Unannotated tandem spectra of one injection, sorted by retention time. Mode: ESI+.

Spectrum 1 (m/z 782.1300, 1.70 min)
<pre>
(144.0803 999)
(145.0832 89)
(161.1070 168)
(162.1111 35)
(622.0298 161)
(623.0294 46)
</pre>

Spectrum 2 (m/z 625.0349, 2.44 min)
<pre>
(477.9889 46)
(540.0056 114)
(558.0164 40)
(622.0286 999)
(623.0317 191)
</pre>

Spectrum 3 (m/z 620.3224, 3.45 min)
<pre>
(125.9912 37)
(269.9365 39)
(289.9410 58)
(291.9365 42)
(331.9519 69)
(351.9601 71)
(353.9562 51)
(393.9694 176)
(395.9651 43)
(413.9769 137)
(415.9718 131)
(455.9866 154)
(457.9827 55)
(475.9930 211)
(477.9888 386)
(540.0062 999)
(541.0082 114)
(558.0158 338)
(559.0170 34)
</pre>

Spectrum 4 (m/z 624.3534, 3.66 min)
<pre>
(477.9890 43)
(540.0062 113)
(558.0159 38)
(622.0289 999)
</pre>

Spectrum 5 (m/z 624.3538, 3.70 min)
<pre>
(477.9892 41)
(540.0060 113)
(558.0164 41)
(622.0288 999)
</pre>

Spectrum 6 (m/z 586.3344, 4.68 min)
<pre>
(86.0987 59)
(104.1093 102)
(129.1037 100)
(169.0960 54)
(184.0741 999)
(185.0793 70)
(199.1810 74)
(475.9932 67)
(480.2302 57)
(498.2396 62)
(558.0222 127)
(586.3364 60)
</pre>

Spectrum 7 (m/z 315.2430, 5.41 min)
<pre>
(85.0294 999)
(86.0316 45)
(121.0643 56)
(144.1012 159)
(155.1434 65)
(173.1531 33)
(257.1763 219)
(258.1792 31)
(315.2397 32)
</pre>

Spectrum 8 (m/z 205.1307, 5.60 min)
<pre>
(137.0302 69)
(152.0134 137)
(165.0239 999)
(165.9946 120)
(178.0337 492)
(192.0438 246)
(193.0566 320)
</pre>

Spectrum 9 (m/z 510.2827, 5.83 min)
<pre>
(81.0708 75)
(93.0710 68)
(95.0880 75)
(105.0687 59)
(107.0858 94)
(129.0549 43)
(149.1308 43)
(151.1084 42)
(157.0879 64)
(173.1318 61)
(180.1396 121)
(184.0749 61)
(187.1476 72)
(198.1468 42)
(220.1723 45)
(221.1625 41)
(229.1451 50)
(281.1729 112)
(304.2623 61)
(335.2583 999)
(336.2610 229)
(337.2650 49)
</pre>

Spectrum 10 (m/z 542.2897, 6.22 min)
<pre>
(120.9672 58)
(123.1173 37)
(125.0004 67)
(125.0610 48)
(131.0854 34)
(133.0996 44)
(135.1156 33)
(184.0733 999)
(185.0751 58)
(199.1465 36)
(207.9959 107)
(335.2581 114)
(336.2562 45)
(383.2525 42)
(401.2690 111)
</pre>

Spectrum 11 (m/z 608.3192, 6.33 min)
<pre>
(95.0860 36)
(109.1022 38)
(158.0823 94)
(176.0918 47)
(184.0718 41)
(220.0381 109)
(335.2584 999)
(336.2621 230)
(337.2697 62)
</pre>

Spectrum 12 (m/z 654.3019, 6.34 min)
<pre>
(119.0855 48)
(120.9672 144)
(129.0557 45)
(162.0545 33)
(164.0099 125)
(198.0739 113)
(206.0173 318)
(216.0818 31)
(230.0160 35)
(236.0289 77)
(242.0197 62)
(260.0291 541)
(261.0321 72)
(278.0396 171)
(296.0505 999)
(297.0553 73)
(335.2540 45)
(359.2595 318)
(360.2622 93)
(381.2417 172)
(382.2391 36)
(461.2046 47)
(477.1730 207)
(478.1715 52)
(479.2173 392)
(480.2250 114)
(495.1770 59)
(520.2446 39)
(522.2536 36)
(538.2256 30)
(618.2805 63)
(619.2797 34)
(654.3011 145)
</pre>

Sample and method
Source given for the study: food metagenome
Acquired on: maXis
Method: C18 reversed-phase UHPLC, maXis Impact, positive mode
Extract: ethanol
Material: beef
Dataset: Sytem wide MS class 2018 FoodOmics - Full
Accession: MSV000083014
